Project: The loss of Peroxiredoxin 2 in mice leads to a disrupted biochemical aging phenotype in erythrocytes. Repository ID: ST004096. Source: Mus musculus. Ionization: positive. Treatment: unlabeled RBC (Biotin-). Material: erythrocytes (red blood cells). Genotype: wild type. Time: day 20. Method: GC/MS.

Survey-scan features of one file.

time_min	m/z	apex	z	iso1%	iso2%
4.36	144.2	4.6e5	-	-	-
4.36	102.0	4.3e5	-	-	-
4.36	132.1	4.0e5	-	-	-
4.36	115.0	3.8e5	-	-	-
4.37	73.0	3.5e7	1	9	11
4.37	66.1	3.2e6	-	-	-
4.37	133.1	1.9e6	1	12	11
4.37	88.1	1.3e6	1	13	-
4.37	189.6	9.2e5	-	-	-
4.37	115.5	8.4e5	-	-	-
4.37	67.0	5.4e5	-	-	-
4.37	71.1	5.0e5	-	-	-
4.37	87.1	4.6e5	-	-	-
4.37	61.1	4.1e5	-	-	-
4.37	57.1	3.9e5	-	-	-
4.37	52.1	3.8e5	-	-	-
4.43	221.2	4.6e5	1	15	19
4.46	72.4	5.1e5	-	-	-
4.47	102.9	6.5e5	1	15	13
4.47	192.1	4.7e5	-	-	-
4.47	103.2	3.5e5	-	-	-
4.50	75.0	8.0e5	-	-	-
4.50	160.0	3.4e5	1	16	7
4.60	72.4	3.3e5	-	-	-
4.61	147.1	1.1e6	-	-	-
4.69	188.2	5.9e5	1	21	-
4.69	142.4	3.8e5	-	-	-
4.70	143.1	3.1e6	1	16	5
4.70	75.0	1.2e6	-	-	-
4.70	70.1	6.0e5	-	-	-
4.70	203.2	3.2e5	1	17	17
4.70	59.1	3.1e5	-	-	-
4.73	76.0	7.7e5	-	-	-
4.73	86.1	5.2e7	1	6	-
4.73	73.0	2.3e7	1	8	6
4.73	77.0	7.3e6	1	11	4
4.73	198.1	6.1e6	1	14	4
4.73	85.1	5.1e6	-	-	-
4.73	58.1	4.5e6	-	-	-
4.73	56.1	4.1e6	-	-	-
4.73	72.1	2.7e6	-	-	-
4.73	57.1	2.6e6	-	-	-
4.73	70.1	2.5e6	-	-	-
4.73	120.0	1.6e6	1	9	-
4.73	127.1	1.3e6	1	14	7
4.73	69.0	1.1e6	-	-	-
4.73	84.2	1.1e6	-	-	-
4.73	130.1	9.3e5	-	-	-
4.73	71.1	8.7e5	-	-	-
4.73	170.1	8.2e5	1	14	-
4.73	59.1	7.0e5	-	-	-
4.73	255.2	6.0e5	1	14	5
4.73	55.1	5.3e5	-	-	-
4.73	113.1	4.1e5	-	-	-
4.73	143.1	4.1e5	-	-	-
4.73	126.3	4.0e5	-	-	-
4.73	196.6	3.8e5	-	-	-
4.73	63.1	3.7e5	-	-	-
4.73	54.1	3.2e5	-	-	-
4.73	270.3	3.1e5	-	-	-
4.75	116.0	8.4e6	1	13	4
4.75	147.1	2.1e6	1	15	-
4.75	115.0	5.8e5	-	-	-
4.75	190.2	5.5e5	-	-	-
4.78	170.1	5.0e5	1	21	-
4.86	81.1	6.6e5	-	-	-
4.86	75.0	1.5e6	-	-	-
4.86	67.1	1.0e6	1	8	-
4.86	82.1	9.6e5	-	-	-
4.86	55.1	8.8e5	-	-	-
4.86	59.1	4.7e5	-	-	-
4.86	83.1	3.9e5	-	-	-
4.89	143.1	2.0e6	1	15	5
4.89	70.1	4.3e5	-	-	-
4.89	188.2	3.6e5	-	-	-
4.91	146.5	3.3e5	-	-	-
4.92	72.3	5.9e5	-	-	-
4.92	146.1	3.7e5	-	-	-
4.92	204.2	3.6e5	-	-	-
4.92	102.1	6.4e6	1	11	3
4.92	73.0	6.4e6	1	8	-
4.92	147.1	2.8e6	1	12	8
4.92	66.0	4.3e5	-	-	-
4.92	59.1	3.9e5	-	-	-
4.92	176.1	3.3e5	-	-	-
4.93	72.0	5.0e5	-	-	-
5.02	130.1	6.8e5	-	-	-
5.02	188.2	5.9e5	1	22	12
5.02	174.1	4.2e5	1	13	9
5.08	158.2	9.7e5	1	13	4
5.08	116.1	3.8e5	1	14	7
5.13	191.1	6.8e5	-	-	-
5.31	281.2	3.5e5	1	20	14
5.32	91.0	3.6e6	-	-	-
5.32	92.1	2.2e6	1	12	1
5.32	147.1	1.1e6	-	-	-
5.32	105.0	4.2e5	1	12	-
5.32	78.1	3.5e5	-	-	-
5.32	148.2	1.2e6	-	-	-
5.32	77.1	4.9e5	-	-	-
5.32	65.1	4.5e5	-	-	-
5.33	90.0	3.3e5	-	-	-
5.38	144.2	3.3e5	-	-	-
5.39	241.1	5.8e5	-	-	-
5.42	147.1	1.2e6	-	-	-
5.42	73.0	4.6e6	1	10	11
5.42	221.1	2.0e6	1	20	13
5.42	72.2	6.2e5	-	-	-
5.42	336.2	5.2e5	1	36	17
5.42	225.1	5.1e5	-	-	-
5.42	151.0	3.3e5	1	8	11
5.42	148.1	3.2e5	-	-	-
5.45	126.1	1.5e6	1	14	-
5.45	71.1	7.1e5	-	-	-
5.45	56.1	6.1e5	-	-	-
5.45	99.1	5.5e5	-	-	-
5.46	70.1	5.3e5	-	-	-
5.46	84.2	5.0e5	-	-	-
5.56	73.0	4.9e6	1	8	-
5.56	221.1	2.4e6	1	24	18
5.56	225.1	1.3e6	1	21	12
5.56	248.1	5.5e5	1	28	12
5.56	72.1	3.9e5	-	-	-
5.57	147.1	1.2e6	1	16	10
5.63	73.0	5.5e6	1	9	9
5.63	147.1	3.0e6	1	14	8
5.63	151.1	7.4e5	-	-	-
5.63	174.0	6.6e5	1	17	10
5.63	103.0	5.2e5	1	15	14
5.63	77.0	5.1e5	1	10	6
5.63	192.2	5.0e5	-	-	-
5.64	72.2	6.2e5	-	-	-
5.64	146.0	3.4e5	-	-	-
5.70	100.1	8.9e5	1	10	2
5.79	211.1	4.9e5	1	9	11
5.82	174.2	9.1e5	1	16	5
5.99	147.1	1.7e6	1	18	8
5.99	189.2	6.6e5	1	21	-
5.99	171.1	3.4e5	-	-	-
6.00	146.5	3.8e5	-	-	-
6.14	170.1	5.3e5	1	17	-
6.19	296.8	5.5e6	-	-	-
6.19	295.9	3.3e6	-	-	-
6.19	313.0	2.1e6	-	-	-
6.19	146.2	7.1e5	-	-	-
6.19	282.2	5.3e5	-	-	-
6.19	145.2	4.3e5	-	-	-
6.19	292.5	3.3e5	-	-	-
6.19	130.2	3.2e5	-	-	-
6.19	299.1	1.8e8	1	23	12
6.19	73.0	6.7e7	1	8	6
6.19	314.1	2.5e7	1	22	11
6.19	297.7	1.3e7	-	-	-
6.19	133.0	1.2e7	1	17	-
6.19	283.1	1.0e7	1	25	14
6.19	211.0	9.0e6	1	14	7
6.19	207.1	8.9e6	1	25	21
6.19	193.0	6.4e6	1	21	22
6.19	147.1	6.1e6	1	17	13
6.19	191.1	5.4e6	-	-	-
6.19	225.1	4.1e6	1	19	-
6.19	135.0	4.0e6	1	14	-
6.19	131.1	2.3e6	-	-	-
6.19	205.1	2.1e6	-	-	-
6.19	59.1	2.1e6	1	9	-
6.19	115.0	1.9e6	-	-	-
6.19	192.1	1.8e6	-	-	-
6.19	189.1	1.7e6	-	-	-
6.19	119.0	1.7e6	-	-	-
6.19	181.0	1.6e6	1	17	25
6.19	227.1	1.5e6	1	14	8
6.19	137.0	1.4e6	1	15	18
6.19	221.1	1.3e6	-	-	-
6.19	117.0	1.1e6	-	-	-
6.19	132.0	1.1e6	-	-	-
6.19	121.0	1.1e6	1	11	-
6.19	151.1	1.1e6	1	11	20
6.19	210.1	1.0e6	-	-	-
6.19	312.2	1.0e6	-	-	-
6.19	269.1	1.0e6	1	18	11
6.19	190.1	9.2e5	-	-	-
6.19	165.0	9.2e5	-	-	-
6.19	130.5	9.1e5	-	-	-
6.19	293.9	8.9e5	-	-	-
6.19	281.7	8.3e5	-	-	-
6.19	179.0	8.3e5	-	-	-
6.19	177.0	7.5e5	-	-	-
6.19	61.1	6.7e5	-	-	-
6.19	167.0	6.0e5	-	-	-
6.19	267.0	5.9e5	-	-	-
6.19	58.1	5.7e5	-	-	-
6.19	57.1	5.6e5	-	-	-
6.19	223.2	5.4e5	-	-	-
6.19	224.2	4.8e5	-	-	-
6.19	253.1	4.7e5	1	18	-
6.19	163.1	4.7e5	-	-	-
6.19	116.1	4.7e5	-	-	-
6.19	311.4	4.5e5	-	-	-
6.19	222.2	4.1e5	-	-	-
6.19	123.0	4.1e5	-	-	-
